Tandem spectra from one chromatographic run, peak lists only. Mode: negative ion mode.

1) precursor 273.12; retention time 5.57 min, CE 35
252.39 61
232.18 54
228.65 44
226.49 27
212.58 27
208.23 28
204.36 59
192.27 35
170.38 100
168.34 61

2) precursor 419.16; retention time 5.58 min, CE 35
398.31 87
378.41 74
358.48 100
338.38 54
318.57 90
314.32 96
312.58 56
248.45 55
199.44 88
171.45 74

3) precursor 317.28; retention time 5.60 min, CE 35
317.30 62
296.40 75
276.35 100
273.65 34
270.61 55
256.47 55
228.43 38
210.63 32
192.52 43
148.45 30

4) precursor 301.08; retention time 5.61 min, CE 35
282.49 68
280.31 75
260.50 93
252.34 54
240.29 100
236.28 59
232.35 68
198.36 61
196.41 92
170.33 76

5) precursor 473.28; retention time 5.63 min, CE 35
452.53 41
412.33 59
384.50 29
348.35 36
342.62 88
328.46 100
326.44 41
306.58 29
298.74 45
171.72 35

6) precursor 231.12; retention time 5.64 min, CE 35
212.65 16
211.94 20
210.41 100
191.34 10
190.35 22
184.30 93
182.31 37
162.20 19
116.33 17
110.45 9

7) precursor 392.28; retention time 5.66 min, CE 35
392.47 13
371.44 5
352.45 4
351.40 8
345.62 4
331.50 7
176.42 5
172.39 92
171.41 100
155.40 4

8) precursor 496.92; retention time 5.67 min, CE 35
496.57 100
476.48 38
456.32 17
436.43 17
372.47 21
352.52 26
334.50 18
332.44 22
312.45 23
308.47 15

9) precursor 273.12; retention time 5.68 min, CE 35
252.28 100
232.40 55
226.53 67
212.39 40
208.33 49
192.24 54
188.46 38
170.44 43
168.25 57
164.54 37

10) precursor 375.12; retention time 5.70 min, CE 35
358.54 88
356.35 22
354.45 100
334.51 90
314.47 89
290.29 22
284.76 14
270.51 14
250.52 22
142.31 25

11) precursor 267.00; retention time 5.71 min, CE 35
246.27 100
226.39 94
218.52 46
216.30 52
198.40 34
182.37 67
178.35 37
164.18 64
162.34 62
142.56 33

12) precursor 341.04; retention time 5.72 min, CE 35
320.51 100
300.51 51
296.26 14
294.44 26
280.41 78
238.48 90
236.39 27
234.53 16
216.36 47
196.27 25

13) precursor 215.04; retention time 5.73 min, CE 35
158.57 11
156.47 100
155.33 53
154.41 9
136.30 20
128.28 10

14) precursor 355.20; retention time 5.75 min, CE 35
355.28 32
334.33 100
314.40 76
308.67 29
306.48 33
254.56 18
230.33 49
210.36 69
204.34 38
198.60 22

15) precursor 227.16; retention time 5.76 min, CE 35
206.35 44
186.45 16
183.49 13
182.52 12
178.18 15
166.51 11
162.39 100
156.45 10
142.20 57
138.45 20

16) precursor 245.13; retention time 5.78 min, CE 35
224.40 34
216.54 30
204.38 100
198.38 35
196.15 20
180.39 49
178.26 15
176.57 14
164.27 26
160.34 19

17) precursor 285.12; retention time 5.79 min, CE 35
264.23 31
244.41 100
220.29 51
216.29 50
210.72 39
180.75 27
180.37 43
176.39 38
166.37 32
160.40 29

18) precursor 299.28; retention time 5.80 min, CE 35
299.49 10
278.16 7
270.35 7
258.34 10
252.64 22
238.38 100
214.47 7
196.33 100
194.31 14
154.31 38

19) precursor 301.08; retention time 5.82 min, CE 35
282.74 43
280.35 92
260.55 82
254.63 55
252.27 26
240.43 100
232.41 39
216.32 70
198.30 48
196.38 37

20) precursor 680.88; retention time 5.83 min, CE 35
680.64 92
620.49 68
576.74 59
496.45 49
476.41 54
456.32 100
452.36 70
418.36 48
416.64 85
326.40 62

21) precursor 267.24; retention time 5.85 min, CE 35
246.35 100
226.24 81
216.59 35
206.39 85
202.31 36
198.28 59
182.32 41
178.38 44
164.61 45
116.22 59

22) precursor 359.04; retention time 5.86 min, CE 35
340.45 24
338.39 88
318.41 100
316.46 23
312.59 17
298.37 89
278.37 18
274.22 27
254.36 59
230.56 18

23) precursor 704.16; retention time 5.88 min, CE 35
703.77 100
657.69 63
499.52 44
488.69 66
479.63 37
473.50 48
433.44 63
399.31 38
301.34 55
192.48 34

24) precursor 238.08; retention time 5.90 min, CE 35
218.16 30
217.28 69
208.58 39
197.31 33
193.40 100
191.43 29
179.40 32
177.37 33
153.26 42
149.50 28

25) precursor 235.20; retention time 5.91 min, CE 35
216.26 27
214.39 100
206.20 16
194.25 33
191.14 10
170.31 41
166.27 17
164.39 9
150.34 14
130.15 9

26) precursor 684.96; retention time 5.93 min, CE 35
684.70 100
664.57 29
624.51 27
604.55 32
540.59 29
520.53 38
460.46 48
436.45 31
400.30 30
374.28 37

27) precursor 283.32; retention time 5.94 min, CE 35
283.47 52
264.66 33
262.35 88
242.36 79
222.66 93
220.75 52
214.29 100
180.47 38
178.54 86
174.70 38

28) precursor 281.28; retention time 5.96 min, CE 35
260.31 100
240.42 51
234.38 25
232.46 16
220.49 39
216.27 18
196.32 40
194.05 16
156.40 16
128.38 22

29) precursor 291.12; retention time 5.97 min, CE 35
270.29 45
250.33 58
246.45 23
230.40 30
210.23 13
206.32 64
204.30 22
202.40 23
186.31 100
166.58 24

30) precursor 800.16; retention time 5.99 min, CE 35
779.69 76
699.67 55
615.51 60
553.92 100
480.39 57
473.42 62
467.39 81
439.35 79
392.35 57
361.38 52

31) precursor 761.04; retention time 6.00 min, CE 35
760.79 100
740.64 23
676.69 25
576.50 30
556.58 33
536.44 28
476.45 28
360.32 25
352.41 22
322.71 24

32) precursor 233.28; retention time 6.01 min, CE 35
214.25 100
212.14 29
205.04 15
204.12 22
186.93 10
186.43 24
184.64 9
172.44 27
164.58 7
116.16 19

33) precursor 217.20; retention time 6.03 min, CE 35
198.60 22
196.38 96
188.53 34
176.44 100
172.65 20
157.02 43
156.33 72
152.39 28
132.35 27
110.22 46

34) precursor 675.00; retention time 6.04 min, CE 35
674.70 100
634.59 45
574.59 45
554.48 46
534.55 36
530.50 38
490.53 52
470.51 56
450.42 63
430.51 35

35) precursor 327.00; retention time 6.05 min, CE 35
306.52 35
286.22 9
282.59 100
266.25 12
242.29 29
238.17 7
228.53 25
190.58 14
182.49 8
144.39 7

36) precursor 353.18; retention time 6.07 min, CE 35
332.40 100
312.44 53
308.37 19
292.35 23
272.23 16
266.54 19
252.09 10
248.37 39
246.59 15
220.14 9

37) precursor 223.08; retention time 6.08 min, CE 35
223.44 21
207.45 27
202.52 74
182.29 100
178.44 52
176.38 20
158.28 56
138.18 20
120.33 26
116.33 30

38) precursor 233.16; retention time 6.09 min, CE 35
233.52 10
214.26 100
204.27 27
196.20 10
192.71 6
188.40 7
186.40 17
172.21 12
166.60 7
140.52 6

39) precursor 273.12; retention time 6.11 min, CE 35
252.37 44
232.43 100
226.49 60
212.13 23
208.91 20
208.33 24
188.32 37
170.37 37
168.80 37
168.38 34

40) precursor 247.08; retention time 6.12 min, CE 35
226.33 97
206.38 79
200.42 100
199.26 31
186.05 19
178.31 27
176.46 11
174.39 12
156.33 32
134.52 20

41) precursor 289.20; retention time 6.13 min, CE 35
268.80 17
268.26 53
248.38 100
242.48 18
240.45 40
232.47 19
228.44 57
227.76 23
204.15 18
160.30 20

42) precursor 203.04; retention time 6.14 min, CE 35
187.49 22
184.42 55
183.12 10
182.33 78
162.37 19
156.50 26
154.36 30
138.28 13
122.31 9
116.28 100

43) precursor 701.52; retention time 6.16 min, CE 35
701.74 90
683.13 86
655.20 100
641.69 48
517.68 43
448.74 86
436.57 62
387.58 52
346.68 43
282.57 71

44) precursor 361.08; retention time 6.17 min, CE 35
340.41 100
320.43 67
316.46 20
314.54 10
301.50 21
300.31 66
272.24 12
252.61 13
176.51 10
172.34 15

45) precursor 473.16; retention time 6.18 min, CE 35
452.49 30
432.36 86
372.38 33
348.46 77
346.59 28
328.45 74
316.33 30
308.14 100
283.90 28
104.16 37

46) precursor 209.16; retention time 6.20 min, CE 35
188.44 55
180.46 38
168.31 36
150.49 23
148.26 26
144.33 100
142.28 21
140.43 22
124.25 33
120.28 41

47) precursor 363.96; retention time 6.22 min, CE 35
343.43 80
323.49 100
319.56 19
317.51 25
315.43 15
303.34 42
190.37 19
186.46 12
144.30 19
126.14 14

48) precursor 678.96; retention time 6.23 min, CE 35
678.65 100
618.61 33
534.49 31
514.39 38
494.53 37
490.47 37
474.53 34
454.45 28
428.26 36
414.47 31

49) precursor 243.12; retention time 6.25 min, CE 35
222.32 100
202.42 53
198.42 29
194.38 18
182.29 19
181.38 21
180.41 23
178.33 15
174.46 29
128.30 18

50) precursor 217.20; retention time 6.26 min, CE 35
198.44 24
196.36 100
188.28 22
176.28 73
172.49 47
156.46 91
154.46 27
152.41 45
132.49 66
128.05 36

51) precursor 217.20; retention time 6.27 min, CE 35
198.42 41
196.44 97
176.50 39
172.61 46
170.66 41
156.70 100
155.48 55
152.18 70
112.40 34
104.15 37

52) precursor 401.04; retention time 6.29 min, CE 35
380.40 100
360.41 60
358.58 31
340.43 96
320.48 45
316.44 61
312.33 26
300.39 25
298.28 27
276.33 25

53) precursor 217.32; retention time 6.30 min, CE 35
217.54 12
196.46 25
176.47 26
172.31 13
171.43 100
170.52 11
166.35 9
156.49 24
152.32 7
132.30 12

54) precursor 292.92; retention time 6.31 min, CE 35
274.24 35
272.37 73
264.15 23
252.45 27
248.52 52
235.42 41
220.52 51
192.41 100
191.67 24
188.46 24

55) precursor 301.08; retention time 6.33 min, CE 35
280.41 40
260.34 58
256.20 20
240.49 100
232.30 32
220.43 24
216.39 21
198.31 60
196.41 42
128.43 21

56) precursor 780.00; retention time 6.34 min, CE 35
779.76 46
719.62 48
613.57 52
595.57 56
575.50 69
551.52 46
535.62 100
495.42 92
471.38 56
376.08 44

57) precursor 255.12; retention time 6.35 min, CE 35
234.37 28
214.43 69
210.71 25
194.35 24
190.18 26
170.27 100
166.34 45
158.47 24
152.35 32
142.24 80

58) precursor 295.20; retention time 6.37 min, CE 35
276.35 38
274.27 75
254.33 100
250.16 32
234.05 27
230.27 60
226.44 37
214.64 45
190.30 44
170.54 41

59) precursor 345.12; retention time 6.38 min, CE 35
324.32 7
304.47 11
298.40 17
239.75 4
238.37 100
196.37 42
171.44 13
154.30 8

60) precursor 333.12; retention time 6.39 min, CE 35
312.40 100
292.48 57
275.92 27
266.23 32
252.02 27
244.44 33
228.23 46
226.76 50
208.40 37
182.35 20

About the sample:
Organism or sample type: Mus musculus
Instrument: ABI Sciex 5500 QTrap
Material: embryonic eye lens
Method: EMS with IDA, negative mode, C18
Time: embryonic day 18.5
Genotype: Gpx4 knockout
This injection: sample source: Eye lens tissue; chromatography: Reversed phase; Thermo Accucore C18 (100 x 4.6mm, 2um)
Study: Deficiency in glutathione peroxidase 4 (GPX4) results in abnormal lens development and newborn cataract
